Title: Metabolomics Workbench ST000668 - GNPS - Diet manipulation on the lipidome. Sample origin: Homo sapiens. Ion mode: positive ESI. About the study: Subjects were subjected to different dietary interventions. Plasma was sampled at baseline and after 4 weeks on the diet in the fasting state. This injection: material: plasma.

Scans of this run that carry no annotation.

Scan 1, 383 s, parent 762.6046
184.0732 999
185.0763 438
186.0777 387
187.0803 73
760.5744 75

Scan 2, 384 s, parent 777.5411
184.0729 254
625.5102 67
758.5682 999
761.5775 87
762.5793 384
766.5710 517

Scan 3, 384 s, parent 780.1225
184.0731 434
185.0762 40
478.3281 42
502.3274 55
575.5007 73
597.4826 215
721.4751 258
758.5669 999
759.5692 432
760.5729 202
761.5759 78
762.5773 262
766.5706 354

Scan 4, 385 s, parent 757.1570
184.0719 999
185.0764 65

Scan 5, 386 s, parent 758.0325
124.9998 73
184.0727 999
184.8627 56
184.9591 88
185.0644 80
185.1666 70
496.3381 79
756.1403 243

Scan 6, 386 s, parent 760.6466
184.0728 999
185.0757 370
186.0774 192
758.1398 86

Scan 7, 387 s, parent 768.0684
184.0731 580
185.0761 139
186.0776 49
579.5326 272
758.5676 417
759.5703 656
760.5745 999

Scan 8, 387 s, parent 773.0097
184.0728 262
579.5306 569
758.5678 602
759.5712 999
760.5740 747
767.5761 47
768.5785 156

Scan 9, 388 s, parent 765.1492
184.0724 160
579.5333 285
580.5361 575
623.5009 264
624.5043 999

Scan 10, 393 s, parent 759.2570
124.9998 77
184.0726 999
184.9601 52
185.0751 285
757.1415 130

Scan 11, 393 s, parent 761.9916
184.0733 999
185.0764 270
186.0773 117
759.5714 568

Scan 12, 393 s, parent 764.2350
184.0731 190
185.0760 63
186.0773 50
579.5323 102
759.5696 109
761.5778 999
762.5793 176

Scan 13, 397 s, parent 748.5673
184.0731 150
364.2608 390
385.2736 999
508.2812 61
607.5070 233
746.5681 596

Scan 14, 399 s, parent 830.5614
184.0728 117
647.4988 80
771.4911 78
796.5833 999
830.5655 583

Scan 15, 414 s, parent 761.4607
124.9999 73
184.0729 999
184.9601 66
185.0753 356
750.5389 51
759.1505 198

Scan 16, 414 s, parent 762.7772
184.0733 999
185.0762 362
186.0779 145
760.1498 71

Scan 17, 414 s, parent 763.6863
184.0739 999
185.0767 348
186.0778 219

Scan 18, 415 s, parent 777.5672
184.0733 153
185.0757 67
186.0781 41
636.5413 47
763.5940 999
777.5596 123

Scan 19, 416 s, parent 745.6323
184.0735 999
185.0760 104
577.5189 383
604.5385 59
718.5632 428

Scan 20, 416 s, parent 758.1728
184.0735 999
745.5962 397

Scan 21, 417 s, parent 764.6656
184.0732 347
185.0762 68
186.0776 66
579.5326 57
758.5693 999

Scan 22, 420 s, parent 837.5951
184.0730 955
185.0760 122
798.5986 999

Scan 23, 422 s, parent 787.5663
124.9998 58
184.0727 999
184.9601 55
185.0753 303
785.0807 171

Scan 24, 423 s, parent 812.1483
184.0732 999
185.0759 182
787.6008 92

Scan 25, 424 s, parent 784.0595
184.0733 999
341.3044 78
627.5334 870
768.5762 974

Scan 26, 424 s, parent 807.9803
184.0733 400
625.5161 110
627.5325 44
749.5068 151
768.5730 88
783.6326 220
784.5845 999
786.5989 282
787.6028 320
788.6049 89

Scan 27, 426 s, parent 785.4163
184.0730 597
185.0759 54
494.5632 200
774.5985 999

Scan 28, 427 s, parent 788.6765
184.0728 999
185.0757 399
186.0775 176
785.5853 68
786.0789 103

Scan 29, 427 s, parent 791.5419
184.0730 478
185.0758 161
186.0773 70
788.6039 999

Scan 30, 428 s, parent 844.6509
184.0728 173
786.5991 999
788.6050 243
791.6127 165
844.6470 231

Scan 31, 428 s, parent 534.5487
252.2686 84
264.2686 999
282.2792 121
516.5133 91

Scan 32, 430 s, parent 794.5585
184.0734 999
653.5494 158
718.5751 547
786.5981 307

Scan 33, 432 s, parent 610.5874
59.0623 145
311.2569 464
337.2722 490
339.2841 48
573.4843 999
575.4894 92
591.4983 198
608.3210 51
608.5221 539
610.5820 390

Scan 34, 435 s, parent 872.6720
184.0732 42
385.2728 44
386.2768 79
387.2798 59
389.3046 60
637.5513 235
776.5582 108
778.5667 999
814.6197 149
872.6634 165

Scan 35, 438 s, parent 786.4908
124.9999 61
184.0727 999
184.9596 71
185.0659 62
185.1667 46
524.3693 62
784.0809 222

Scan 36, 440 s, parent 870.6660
184.0730 233
774.5987 999
812.6141 756
870.6649 199

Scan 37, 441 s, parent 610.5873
59.0629 125
225.0561 42
279.1119 43
280.1187 102
281.1211 88
311.2573 72
313.2711 48
336.1779 58
337.1854 52
337.2757 98
339.2901 42
573.4852 381
591.4925 41
608.3223 999
608.5260 105

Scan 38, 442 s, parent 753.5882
203.1789 45
294.3146 59
307.2971 66
361.2734 999
362.2774 582
392.2919 593
393.2956 311
484.2792 64
485.2830 56
611.5372 179
612.5411 375
735.5485 44

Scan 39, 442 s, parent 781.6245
361.2733 224
362.2765 242
392.2916 148
393.2948 129
612.5393 177
722.5428 64
752.5544 84
753.5604 999
781.6148 420

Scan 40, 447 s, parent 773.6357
184.0727 746
185.0756 71
770.6035 999
